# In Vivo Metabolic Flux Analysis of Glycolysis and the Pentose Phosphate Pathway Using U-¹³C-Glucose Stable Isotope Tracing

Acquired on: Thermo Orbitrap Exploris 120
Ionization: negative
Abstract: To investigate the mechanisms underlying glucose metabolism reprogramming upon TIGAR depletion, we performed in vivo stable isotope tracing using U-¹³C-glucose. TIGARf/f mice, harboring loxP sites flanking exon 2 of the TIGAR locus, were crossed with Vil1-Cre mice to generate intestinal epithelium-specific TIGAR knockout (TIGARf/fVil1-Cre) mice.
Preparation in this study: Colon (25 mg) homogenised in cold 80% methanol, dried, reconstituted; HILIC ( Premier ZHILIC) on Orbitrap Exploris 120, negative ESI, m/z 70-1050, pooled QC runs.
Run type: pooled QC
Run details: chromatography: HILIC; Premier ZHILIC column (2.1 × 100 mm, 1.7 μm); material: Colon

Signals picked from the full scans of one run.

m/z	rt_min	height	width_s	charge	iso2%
75.009	6.17	8.6e4	6	-	-
156.945	6.17	2.8e4	5	-	-
85.030	6.18	1.0e5	3	-	-
133.027	6.18	3.5e4	5	-	-
75.009	6.19	5.8e4	1	-	-
85.004	6.20	1.3e5	7	-	-
98.025	6.20	5.0e4	4	-	-
118.918	6.21	4.8e4	24	-	-
98.949	6.22	2.0e5	4	-	-
74.025	6.22	1.3e5	4	-	-
92.025	6.22	3.5e4	2	-	-
145.027	6.24	1.0e5	8	-	-
103.040	6.24	4.1e4	8	-	-
85.004	6.25	1.2e5	3	-	-
101.024	6.25	3.4e4	24	-	-
109.016	6.25	8.7e4	15	-	-
134.011	6.25	5.6e4	7	-	-
114.056	6.25	4.5e4	22	-	-
135.042	6.26	1.7e5	4	-	-
136.892	6.26	1.4e5	4	-	-
117.929	6.27	2.7e5	4	1	-
82.954	6.27	5.6e4	18	-	-
121.016	6.28	1.4e5	11	-	-
100.946	6.28	7.7e4	7	-	-
135.895	6.28	5.5e4	5	1	43
73.029	6.28	1.7e5	13	-	-
80.002	6.28	1.5e5	3	-	-
114.934	6.28	1.3e5	5	-	-
144.032	6.28	8.0e4	5	-	-
112.999	6.28	5.1e4	5	-	-
98.949	6.29	2.1e5	5	-	-
84.991	6.29	1.3e5	3	-	-
74.025	6.29	1.2e5	3	-	-
154.975	6.29	7.7e4	3	1	-
96.009	6.29	6.0e4	5	1	-
85.004	6.31	1.2e5	5	-	-
87.003	6.31	4.4e4	8	-	-
130.087	6.32	1.0e5	5	-	-
99.926	6.32	7.7e4	13	-	-
114.934	6.32	1.4e5	4	-	-
126.905	6.32	6.5e4	13	-	-
98.025	6.32	5.0e4	7	-	-
132.900	6.32	2.7e4	22	-	-
74.025	6.33	1.2e5	3	-	-
118.016	6.33	1.0e5	8	-	-
112.986	6.33	7.1e4	4	-	-
112.999	6.33	5.1e4	4	-	-
117.929	6.34	3.2e5	5	1	1
112.012	6.34	6.6e4	6	-	-
124.007	6.34	4.1e4	3	-	-
136.892	6.35	1.6e5	9	-	-
84.991	6.35	1.2e5	3	-	-
115.921	6.35	3.5e4	5	-	-
145.027	6.36	9.7e4	4	-	-
104.013	6.36	7.4e4	4	-	-
136.026	6.36	5.7e4	2	1	-
135.042	6.37	1.4e5	2	-	-
100.946	6.38	6.8e4	4	-	-
85.004	6.38	1.2e5	5	-	-
126.031	6.38	4.1e4	4	-	-
85.029	6.39	1.8e5	5	-	-
87.009	6.39	1.7e5	4	-	-
101.061	6.39	7.3e4	4	-	-
135.042	6.40	1.4e5	6	-	-
104.013	6.40	6.6e4	8	-	-
98.025	6.40	4.8e4	6	-	-
73.029	6.41	1.7e5	3	-	-
118.016	6.41	9.3e4	2	-	-
112.999	6.41	4.5e4	3	-	-
130.087	6.42	9.5e4	4	-	-
116.007	6.43	3.4e4	9	-	-
111.020	6.44	1.1e5	6	-	-
121.016	6.44	1.0e5	3	-	-
100.946	6.44	5.6e4	4	-	-
100.934	6.44	3.8e4	16	-	-
115.921	6.45	4.0e4	3	-	-
126.031	6.45	3.7e4	3	-	-
85.029	6.46	1.6e5	8	-	-
112.012	6.46	1.1e5	5	-	-
143.916	6.46	3.4e4	23	-	-
117.929	6.48	2.4e5	3	-	-
73.029	6.48	1.7e5	2	-	-
71.014	6.48	1.5e5	4	-	-
129.019	6.48	9.7e4	5	-	-
130.087	6.48	9.6e4	3	-	-
126.031	6.49	4.0e4	6	1	-
136.892	6.49	1.3e5	4	-	-
96.960	6.49	1.2e5	4	-	-
136.026	6.49	5.7e4	2	1	-
72.993	6.49	3.3e4	2	-	-
130.087	6.50	9.2e4	2	-	-
100.946	6.50	6.4e4	5	-	-
118.918	6.50	3.0e4	6	-	-
117.929	6.51	3.2e5	2	1	1
114.934	6.51	1.4e5	8	-	-
85.004	6.51	1.1e5	2	-	-
118.016	6.51	9.6e4	7	-	-
101.061	6.51	7.7e4	6	-	-
144.032	6.51	6.7e4	7	-	-
94.981	6.51	6.1e4	5	-	-
